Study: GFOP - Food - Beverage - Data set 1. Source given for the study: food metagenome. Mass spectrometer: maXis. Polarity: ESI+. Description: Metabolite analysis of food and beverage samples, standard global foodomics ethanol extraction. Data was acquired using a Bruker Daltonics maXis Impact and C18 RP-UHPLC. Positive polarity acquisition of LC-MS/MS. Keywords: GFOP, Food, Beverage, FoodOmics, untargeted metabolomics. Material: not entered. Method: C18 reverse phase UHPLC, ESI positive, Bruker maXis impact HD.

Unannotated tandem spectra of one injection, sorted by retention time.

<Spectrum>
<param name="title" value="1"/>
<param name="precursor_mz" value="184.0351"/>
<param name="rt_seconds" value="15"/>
<m_z>86.095 91.053 92.056 95.049 98.982 104.106 107.048 119.047 123.043 124.048 124.998 125.061 136.074 137.076 147.040</m_z>
<height>176 999 192 286 729 99 135 566 409 70 652 47 299 87 115</height>
</Spectrum>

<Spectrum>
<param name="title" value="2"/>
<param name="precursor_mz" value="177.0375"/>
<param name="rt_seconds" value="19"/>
<m_z>67.017 68.996 70.064 71.069 83.011 85.028 86.035 87.006 95.011 97.027 111.007 112.009 112.073 113.022 129.017 130.095 139.001</m_z>
<height>58 513 999 68 110 122 51 80 890 126 758 53 65 89 242 57 205</height>
</Spectrum>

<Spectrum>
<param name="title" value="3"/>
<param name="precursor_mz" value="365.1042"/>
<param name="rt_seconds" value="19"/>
<m_z>95.012 111.006 112.072 113.020 129.017 139.001 141.017 147.028 150.055 157.014 170.079 175.022 175.106 177.039 185.040 203.051 204.058 365.106</m_z>
<height>243 260 67 72 305 826 216 67 56 272 80 141 84 196 253 999 56 538</height>
</Spectrum>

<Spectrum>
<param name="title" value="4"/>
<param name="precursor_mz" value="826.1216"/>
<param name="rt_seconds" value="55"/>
<m_z>146.057 188.069 189.071 205.095 622.029 623.031</m_z>
<height>33 326 57 167 999 144</height>
</Spectrum>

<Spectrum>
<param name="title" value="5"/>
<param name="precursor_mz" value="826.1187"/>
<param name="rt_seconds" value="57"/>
<m_z>188.069 205.096 622.029 623.032</m_z>
<height>343 125 999 154</height>
</Spectrum>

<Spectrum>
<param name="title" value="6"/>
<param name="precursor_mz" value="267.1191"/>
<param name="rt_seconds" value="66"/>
<m_z>117.032 121.098 134.035 145.026 146.029 149.058 149.095 177.053 178.059 209.079</m_z>
<height>263 75 45 999 69 246 40 631 70 70</height>
</Spectrum>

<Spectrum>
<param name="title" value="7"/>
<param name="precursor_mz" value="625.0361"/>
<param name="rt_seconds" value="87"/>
<m_z>477.989 540.006 558.016 622.029 623.032</m_z>
<height>46 124 38 999 181</height>
</Spectrum>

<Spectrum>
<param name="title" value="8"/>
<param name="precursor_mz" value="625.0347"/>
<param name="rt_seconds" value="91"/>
<m_z>477.988 540.006 558.015 622.029 623.032</m_z>
<height>43 116 38 999 189</height>
</Spectrum>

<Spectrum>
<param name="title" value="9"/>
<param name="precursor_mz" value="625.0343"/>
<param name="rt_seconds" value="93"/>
<m_z>477.989 540.005 558.017 622.029 623.032</m_z>
<height>44 121 39 999 191</height>
</Spectrum>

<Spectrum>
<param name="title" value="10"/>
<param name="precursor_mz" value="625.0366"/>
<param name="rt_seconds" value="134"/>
<m_z>477.989 540.006 558.015 622.028 623.031</m_z>
<height>43 116 37 999 182</height>
</Spectrum>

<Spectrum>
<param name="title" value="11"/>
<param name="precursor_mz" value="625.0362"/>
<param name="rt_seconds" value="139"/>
<m_z>477.989 540.005 558.017 622.029 623.032</m_z>
<height>44 114 38 999 191</height>
</Spectrum>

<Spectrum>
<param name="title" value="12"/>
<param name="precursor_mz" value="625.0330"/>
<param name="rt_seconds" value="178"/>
<m_z>477.989 540.006 558.016 622.029 623.032</m_z>
<height>44 124 38 999 186</height>
</Spectrum>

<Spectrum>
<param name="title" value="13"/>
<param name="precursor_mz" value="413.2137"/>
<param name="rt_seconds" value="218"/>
<m_z>132.040 247.087 411.197 413.213</m_z>
<height>46 47 106 999</height>
</Spectrum>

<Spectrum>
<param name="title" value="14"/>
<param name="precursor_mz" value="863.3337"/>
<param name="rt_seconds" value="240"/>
<m_z>273.070 427.159 517.225 580.260 632.260 634.240 648.254 674.240 675.231 676.249 707.284 787.317 829.288 831.307 832.316 833.320 863.337</m_z>
<height>36 25 63 24 26 27 80 32 61 40 25 50 29 422 111 49 999</height>
</Spectrum>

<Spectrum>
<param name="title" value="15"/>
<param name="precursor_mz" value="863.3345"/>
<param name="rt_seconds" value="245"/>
<m_z>537.283 634.242 647.260 648.253 674.232 676.228 689.139 705.090 723.108 787.321 831.310 832.314 833.309 834.337 861.381 863.334</m_z>
<height>30 36 27 115 47 31 90 34 37 51 650 310 113 42 61 999</height>
</Spectrum>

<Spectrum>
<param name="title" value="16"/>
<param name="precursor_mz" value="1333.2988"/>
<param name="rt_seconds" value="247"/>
<m_z>287.054 288.056 535.108 536.108 667.151 668.153 669.158</m_z>
<height>924 140 128 64 999 243 115</height>
</Spectrum>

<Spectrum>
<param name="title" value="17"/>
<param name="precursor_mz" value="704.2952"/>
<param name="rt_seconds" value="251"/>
<m_z>131.084 133.099 145.099 157.099 159.114 161.130 172.042 197.131 205.121 218.046 225.162 232.063 253.194 271.203 299.200 300.203 420.220 438.226</m_z>
<height>146 162 126 150 297 152 183 146 152 172 440 131 160 167 999 252 383 175</height>
</Spectrum>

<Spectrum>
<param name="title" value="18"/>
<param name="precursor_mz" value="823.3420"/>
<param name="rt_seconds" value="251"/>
<m_z>166.085 481.161 606.244 607.248 608.259 609.264 634.238 635.241 652.249 666.268 667.272 668.273 755.296 771.285 773.312 791.312 792.317 823.344</m_z>
<height>55 93 295 149 386 160 544 324 57 999 406 107 218 103 97 279 150 213</height>
</Spectrum>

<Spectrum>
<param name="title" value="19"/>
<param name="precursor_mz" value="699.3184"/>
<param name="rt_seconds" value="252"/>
<m_z>131.083 133.101 145.101 147.113 203.050 207.063 225.161 299.201 357.197 420.226 423.238 519.261 520.258 521.270 522.276 537.268 538.273 699.320</m_z>
<height>25 26 22 33 44 51 31 68 51 40 80 126 30 339 93 171 62 999</height>
</Spectrum>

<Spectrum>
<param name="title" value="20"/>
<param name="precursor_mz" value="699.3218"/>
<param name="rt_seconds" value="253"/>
<m_z>187.146 203.053 207.069 225.161 239.086 299.202 339.184 357.206 423.235 519.258 520.257 521.273 522.276 523.274 537.270 538.277 697.303 699.322</m_z>
<height>24 48 44 21 22 38 23 50 41 100 52 259 50 27 91 43 70 999</height>
</Spectrum>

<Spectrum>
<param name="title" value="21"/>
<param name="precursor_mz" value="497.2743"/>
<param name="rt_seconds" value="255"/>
<m_z>107.084 119.084 131.084 133.101 135.080 145.098 159.116 166.056 169.084 171.113 177.124 187.110 189.127 203.175 209.077 299.203 363.088 365.102</m_z>
<height>513 219 192 202 264 236 327 166 169 164 150 175 152 266 231 217 999 170</height>
</Spectrum>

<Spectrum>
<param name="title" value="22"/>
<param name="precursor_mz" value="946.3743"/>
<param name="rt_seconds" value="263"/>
<m_z>268.081 337.118 401.132 433.160 490.197 491.200 540.196 592.194 624.218 731.292 732.296 757.272 758.277 789.300 790.301 914.350 915.350 946.371</m_z>
<height>97 283 124 146 301 115 106 265 100 312 166 999 461 421 172 332 155 479</height>
</Spectrum>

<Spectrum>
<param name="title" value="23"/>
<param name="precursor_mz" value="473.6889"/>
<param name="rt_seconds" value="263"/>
<m_z>106.027 122.058 124.038 140.068 150.091 166.083 190.045 250.069 267.117 268.078 309.121 311.133 325.114 337.116 338.121 365.139 379.136 462.198</m_z>
<height>400 183 450 231 235 417 119 176 119 320 141 149 230 999 202 245 152 134</height>
</Spectrum>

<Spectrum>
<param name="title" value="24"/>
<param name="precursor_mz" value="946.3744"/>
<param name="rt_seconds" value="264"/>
<m_z>268.080 337.117 338.124 401.131 433.162 490.194 491.199 592.190 593.192 731.293 732.297 757.272 758.277 789.298 790.304 914.344 915.353 946.372</m_z>
<height>144 410 130 160 152 327 137 278 132 296 160 999 453 453 258 371 203 536</height>
</Spectrum>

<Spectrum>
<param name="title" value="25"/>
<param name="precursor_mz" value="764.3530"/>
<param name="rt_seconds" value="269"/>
<m_z>107.084 119.084 121.099 122.025 132.008 159.116 161.130 163.148 189.162 203.177 218.046 227.179 255.209 259.151 301.215 302.219 422.234 423.241</m_z>
<height>183 111 149 129 123 138 287 135 180 142 117 250 155 154 999 225 717 244</height>
</Spectrum>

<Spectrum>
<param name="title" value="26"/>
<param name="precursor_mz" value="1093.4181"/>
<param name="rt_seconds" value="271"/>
<m_z>281.191 303.234 424.254 611.145 665.293 666.305 667.312 668.321 748.355 769.314 887.370 888.369 929.351 931.360 932.366 933.368 1050.436 1093.415</m_z>
<height>64 34 115 43 123 63 86 48 37 39 80 43 45 231 194 51 33 999</height>
</Spectrum>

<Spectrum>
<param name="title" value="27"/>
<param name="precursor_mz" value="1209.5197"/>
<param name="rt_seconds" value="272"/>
<m_z>269.224 270.229 449.086 451.106 683.297 765.417 781.401 782.406 783.416 784.416 799.411 1165.538 1166.533 1191.504 1192.506 1205.481 1206.490 1209.523</m_z>
<height>111 37 53 73 23 26 173 57 75 35 50 73 32 43 24 33 46 999</height>
</Spectrum>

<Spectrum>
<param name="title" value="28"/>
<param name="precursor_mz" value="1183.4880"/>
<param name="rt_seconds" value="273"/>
<m_z>166.086 269.225 490.198 522.221 647.277 679.290 806.348 814.317 832.330 833.332 864.354 865.360 866.358 989.406 990.411 1021.433 1022.433 1023.439</m_z>
<height>164 156 590 183 209 194 405 312 413 208 999 398 157 392 344 723 480 200</height>
</Spectrum>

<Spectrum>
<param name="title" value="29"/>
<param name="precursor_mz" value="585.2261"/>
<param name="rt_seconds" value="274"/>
<m_z>85.026 127.037 145.048 158.994 261.029 272.065 279.037 291.038 309.050 321.045 393.067 423.079 424.082 483.100 499.219 541.225 542.228 558.015</m_z>
<height>171 126 253 75 365 458 281 120 111 90 162 699 100 177 121 999 254 213</height>
</Spectrum>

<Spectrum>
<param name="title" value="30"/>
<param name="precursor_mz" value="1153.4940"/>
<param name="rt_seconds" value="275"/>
<m_z>85.026 145.048 163.059 269.227 289.093 303.232 325.111 326.114 347.099 525.143 526.151 527.155 649.316 651.332 652.343 829.386 830.386 1153.492</m_z>
<height>16 50 80 23 17 16 56 17 26 140 19 80 20 53 24 137 44 999</height>
</Spectrum>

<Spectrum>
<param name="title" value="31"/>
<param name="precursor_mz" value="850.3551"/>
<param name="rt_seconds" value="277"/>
<m_z>122.025 133.099 159.116 161.132 163.147 189.164 191.178 203.178 227.178 228.182 231.136 283.206 301.215 302.220 333.186 422.235 423.237 847.387</m_z>
<height>142 107 202 180 161 247 137 107 359 111 191 131 999 289 125 949 207 141</height>
</Spectrum>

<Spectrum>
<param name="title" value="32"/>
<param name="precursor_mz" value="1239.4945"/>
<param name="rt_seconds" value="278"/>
<m_z>163.058 231.049 449.089 451.099 452.108 509.150 510.146 709.337 753.335 754.329 811.374 812.376 813.386 814.387 846.385 1195.504 1196.526 1239.495</m_z>
<height>46 35 29 61 32 160 28 36 114 31 131 67 72 38 28 51 34 999</height>
</Spectrum>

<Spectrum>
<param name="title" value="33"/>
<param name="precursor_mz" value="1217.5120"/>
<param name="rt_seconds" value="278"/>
<m_z>85.027 105.017 127.037 145.048 163.058 213.041 231.048 232.053 249.059 250.062 289.097 303.229 325.111 326.115 375.091 393.101 411.112 412.114</m_z>
<height>98 248 254 628 317 75 641 110 999 85 76 122 545 113 86 430 662 149</height>
</Spectrum>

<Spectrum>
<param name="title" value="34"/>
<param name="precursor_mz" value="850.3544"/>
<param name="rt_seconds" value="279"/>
<m_z>119.084 121.099 122.026 149.130 157.100 159.116 161.131 173.130 187.147 189.162 227.178 231.136 255.207 283.205 301.215 302.219 422.234 423.242</m_z>
<height>98 119 101 128 106 167 211 108 131 262 412 181 147 156 999 240 668 161</height>
</Spectrum>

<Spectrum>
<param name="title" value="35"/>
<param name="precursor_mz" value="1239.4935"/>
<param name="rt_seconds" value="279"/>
<m_z>145.048 231.051 249.059 393.102 411.112 423.080 567.151 569.167 611.143 613.156 614.165 629.124 649.319 915.385 916.385 1195.498 1196.506 1239.495</m_z>
<height>49 36 75 33 36 39 37 66 99 201 52 33 38 108 33 51 36 999</height>
</Spectrum>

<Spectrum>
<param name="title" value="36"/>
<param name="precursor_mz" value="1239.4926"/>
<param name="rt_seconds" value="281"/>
<m_z>127.037 163.060 231.051 249.061 325.118 411.112 567.153 569.178 611.146 613.160 614.159 649.322 871.389 915.381 916.394 1195.512 1196.507 1239.492</m_z>
<height>29 28 36 42 29 41 42 40 86 161 32 36 28 111 45 41 28 999</height>
</Spectrum>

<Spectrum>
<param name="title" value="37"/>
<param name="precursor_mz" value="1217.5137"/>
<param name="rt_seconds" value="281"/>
<m_z>97.027 105.017 127.037 145.048 163.058 213.038 231.049 249.058 250.063 253.069 303.233 325.111 357.084 375.091 393.102 394.106 411.112 412.114</m_z>
<height>50 239 230 367 181 65 362 999 80 38 82 213 56 146 358 77 692 99</height>
</Spectrum>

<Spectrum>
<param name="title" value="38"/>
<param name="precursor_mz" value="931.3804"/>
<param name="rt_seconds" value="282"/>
<m_z>389.103 405.100 406.105 407.117 408.116 433.095 449.089 450.094 451.105 452.109 503.263 521.272 725.332 769.329 770.328 887.387 888.393 931.380</m_z>
<height>30 177 27 152 33 34 226 50 576 102 33 41 35 136 57 112 48 999</height>
</Spectrum>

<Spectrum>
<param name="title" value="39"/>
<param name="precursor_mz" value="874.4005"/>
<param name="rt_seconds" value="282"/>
<m_z>121.101 127.038 128.069 145.048 147.114 159.115 161.130 189.162 231.050 242.100 255.210 265.196 283.204 284.207 301.214 445.257 446.289 447.291</m_z>
<height>56 83 146 82 58 73 70 117 57 73 250 56 392 68 78 303 999 328</height>
</Spectrum>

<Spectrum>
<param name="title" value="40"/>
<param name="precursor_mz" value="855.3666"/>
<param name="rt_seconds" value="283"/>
<m_z>121.101 127.037 157.100 159.115 161.130 173.130 201.163 227.140 255.208 265.195 283.205 284.212 301.214 409.232 427.247 445.257 446.262 531.254</m_z>
<height>99 283 95 99 302 86 102 90 425 174 999 227 150 99 155 487 142 91</height>
</Spectrum>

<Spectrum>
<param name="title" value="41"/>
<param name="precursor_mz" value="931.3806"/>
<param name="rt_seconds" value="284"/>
<m_z>145.047 301.214 389.111 405.100 407.116 408.120 449.091 450.091 451.106 452.110 453.114 503.262 521.272 522.276 769.325 887.391 888.392 931.381</m_z>
<height>19 21 28 103 105 23 148 39 373 67 18 23 45 29 49 88 67 999</height>
</Spectrum>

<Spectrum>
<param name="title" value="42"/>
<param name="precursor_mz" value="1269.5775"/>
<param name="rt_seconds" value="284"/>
<m_z>85.027 109.098 129.054 147.061 159.114 163.058 307.060 309.115 325.110 510.172 525.139 526.145 527.157 528.189 643.287 643.769 767.425 1269.577</m_z>
<height>20 16 19 34 15 37 16 40 31 16 194 42 135 74 20 15 17 999</height>
</Spectrum>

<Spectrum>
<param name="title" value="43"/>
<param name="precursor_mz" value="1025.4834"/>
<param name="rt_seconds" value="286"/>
<m_z>109.100 129.053 135.114 145.101 147.063 149.131 161.131 175.145 187.146 199.147 213.163 229.194 269.225 270.232 287.236 288.239 293.121 415.283</m_z>
<height>218 185 171 127 254 122 179 212 122 137 189 141 999 165 455 139 201 167</height>
</Spectrum>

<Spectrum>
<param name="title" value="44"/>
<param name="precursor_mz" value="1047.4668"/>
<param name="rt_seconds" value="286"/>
<m_z>147.064 161.128 241.197 269.226 271.240 283.205 303.046 459.239 635.328 778.375 781.404 782.408 783.421 901.401 902.410 1003.481 1045.454 1047.466</m_z>
<height>45 29 32 34 43 38 69 66 33 33 109 101 97 126 46 77 29 999</height>
</Spectrum>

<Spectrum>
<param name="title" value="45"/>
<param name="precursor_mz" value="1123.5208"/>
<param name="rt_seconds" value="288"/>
<m_z>85.026 129.053 147.062 163.057 216.184 271.242 272.244 309.118 326.116 363.090 570.240 570.745 781.404 783.421 784.417 797.370 1121.508 1123.518</m_z>
<height>17 20 46 29 16 30 14 26 14 66 29 23 34 81 36 20 29 999</height>
</Spectrum>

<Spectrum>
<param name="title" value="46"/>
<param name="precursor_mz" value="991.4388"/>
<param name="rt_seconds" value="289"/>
<m_z>145.048 163.057 325.111 347.095 353.092 363.091 365.104 366.109 504.704 563.253 649.320 651.336 652.339 667.329 668.336 669.335 683.291 991.438</m_z>
<height>34 23 15 51 24 70 114 14 15 23 34 103 30 192 63 19 20 999</height>
</Spectrum>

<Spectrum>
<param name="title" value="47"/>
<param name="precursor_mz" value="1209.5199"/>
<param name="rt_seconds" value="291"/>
<m_z>129.053 145.048 147.063 271.241 407.115 449.090 451.105 452.109 467.068 468.208 781.401 782.404 783.412 784.419 799.415 1165.534 1166.532 1209.520</m_z>
<height>44 32 44 54 32 59 131 27 43 71 237 91 105 37 38 65 36 999</height>
</Spectrum>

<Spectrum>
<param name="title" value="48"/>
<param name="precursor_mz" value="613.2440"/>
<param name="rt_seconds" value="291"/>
<m_z>85.027 129.052 149.130 201.006 215.179 219.016 237.028 261.027 271.242 279.038 280.041 321.049 335.064 347.029 389.038 407.049 467.070 489.252</m_z>
<height>143 99 93 154 93 111 73 999 143 735 85 399 122 74 442 135 125 107</height>
</Spectrum>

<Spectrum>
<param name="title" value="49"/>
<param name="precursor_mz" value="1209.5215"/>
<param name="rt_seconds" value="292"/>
<m_z>129.053 145.048 147.064 231.049 271.241 405.103 449.090 451.104 468.207 781.401 782.405 783.418 784.422 799.409 800.412 1165.536 1166.527 1209.518</m_z>
<height>29 23 42 24 44 26 52 102 64 222 71 121 36 32 23 76 40 999</height>
</Spectrum>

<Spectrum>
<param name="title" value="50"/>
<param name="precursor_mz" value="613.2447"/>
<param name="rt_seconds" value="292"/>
<m_z>85.028 107.084 129.053 189.162 197.078 201.006 237.026 261.028 262.030 271.240 279.037 321.049 335.061 363.057 389.039 407.050 467.071 489.255</m_z>
<height>110 106 179 112 100 206 117 999 108 98 781 315 203 106 312 112 124 112</height>
</Spectrum>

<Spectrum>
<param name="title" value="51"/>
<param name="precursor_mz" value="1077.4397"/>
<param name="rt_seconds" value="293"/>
<m_z>145.047 249.059 303.232 347.095 405.099 407.114 449.089 451.105 649.319 650.323 651.333 667.330 709.340 753.332 754.336 1033.448 1034.452 1077.440</m_z>
<height>52 35 49 58 47 63 42 123 240 86 99 56 39 97 37 80 34 999</height>
</Spectrum>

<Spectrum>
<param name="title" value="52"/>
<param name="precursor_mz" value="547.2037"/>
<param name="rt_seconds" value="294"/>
<m_z>85.027 97.027 121.100 127.037 145.047 149.130 158.996 185.010 201.005 219.017 237.027 261.026 279.037 280.043 303.230 321.047 363.058 389.038</m_z>
<height>131 113 79 157 216 107 189 113 404 253 100 999 910 96 85 300 211 214</height>
</Spectrum>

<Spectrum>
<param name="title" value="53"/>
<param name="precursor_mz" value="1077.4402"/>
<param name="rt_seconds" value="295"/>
<m_z>145.048 177.052 303.232 347.094 405.101 407.115 449.089 451.105 649.321 650.324 651.335 667.327 709.342 753.331 754.338 1033.453 1034.452 1077.441</m_z>
<height>56 43 37 68 65 74 55 149 273 98 116 50 50 141 47 79 51 999</height>
</Spectrum>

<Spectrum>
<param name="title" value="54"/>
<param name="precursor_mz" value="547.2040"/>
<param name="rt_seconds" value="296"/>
<m_z>85.027 121.100 127.038 158.996 191.038 201.005 219.016 237.026 245.032 261.027 262.031 279.038 280.044 321.051 335.064 345.050 363.059 389.039</m_z>
<height>146 107 118 179 98 271 263 81 85 999 90 776 131 188 96 71 192 224</height>
</Spectrum>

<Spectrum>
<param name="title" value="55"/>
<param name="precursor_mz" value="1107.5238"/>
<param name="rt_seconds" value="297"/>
<m_z>129.053 147.064 293.124 363.090 364.094 365.108 467.104 562.247 562.747 563.247 765.405 766.409 767.423 768.424 1104.510 1105.014 1105.530 1107.526</m_z>
<height>13 24 16 143 24 31 20 64 31 15 58 34 64 22 15 14 14 999</height>
</Spectrum>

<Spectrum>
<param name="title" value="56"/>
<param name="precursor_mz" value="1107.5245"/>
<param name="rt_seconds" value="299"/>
<m_z>121.099 147.062 159.116 219.098 271.240 293.122 363.089 364.089 365.100 562.242 562.741 765.405 766.409 767.424 768.428 769.327 1105.522 1107.525</m_z>
<height>15 43 17 16 15 21 192 38 50 44 15 71 25 84 32 20 15 999</height>
</Spectrum>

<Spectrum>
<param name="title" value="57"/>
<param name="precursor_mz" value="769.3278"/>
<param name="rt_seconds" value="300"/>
<m_z>245.063 359.217 365.107 389.105 390.105 405.101 406.105 407.115 408.119 433.092 449.090 450.093 451.105 452.110 453.110 725.339 726.340 769.328</m_z>
<height>49 43 56 200 38 541 55 757 104 98 296 55 999 174 63 136 71 851</height>
</Spectrum>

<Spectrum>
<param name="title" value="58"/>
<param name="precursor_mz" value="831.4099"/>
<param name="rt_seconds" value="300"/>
<m_z>120.079 146.059 183.147 211.142 217.132 245.127 250.153 293.126 358.213 390.182 391.181 474.204 503.260 504.265 718.324 719.329 829.390 831.411</m_z>
<height>236 105 193 480 177 177 378 274 287 434 102 213 176 95 366 160 438 999</height>
</Spectrum>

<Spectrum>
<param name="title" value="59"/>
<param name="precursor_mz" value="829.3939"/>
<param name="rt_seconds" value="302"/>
<m_z>120.079 146.059 250.154 251.157 293.127 310.191 311.194 312.205 338.185 339.190 356.196 474.202 723.353 829.393</m_z>
<height>36 68 999 174 62 107 33 38 139 31 143 65 65 349</height>
</Spectrum>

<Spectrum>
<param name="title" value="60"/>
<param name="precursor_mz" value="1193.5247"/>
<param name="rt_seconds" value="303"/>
<m_z>129.054 147.063 271.241 405.099 407.116 449.090 451.105 452.110 467.071 765.405 766.406 767.421 783.416 1047.465 1149.535 1150.539 1165.497 1193.525</m_z>
<height>60 71 62 62 50 167 526 85 104 137 52 61 47 36 59 32 35 999</height>
</Spectrum>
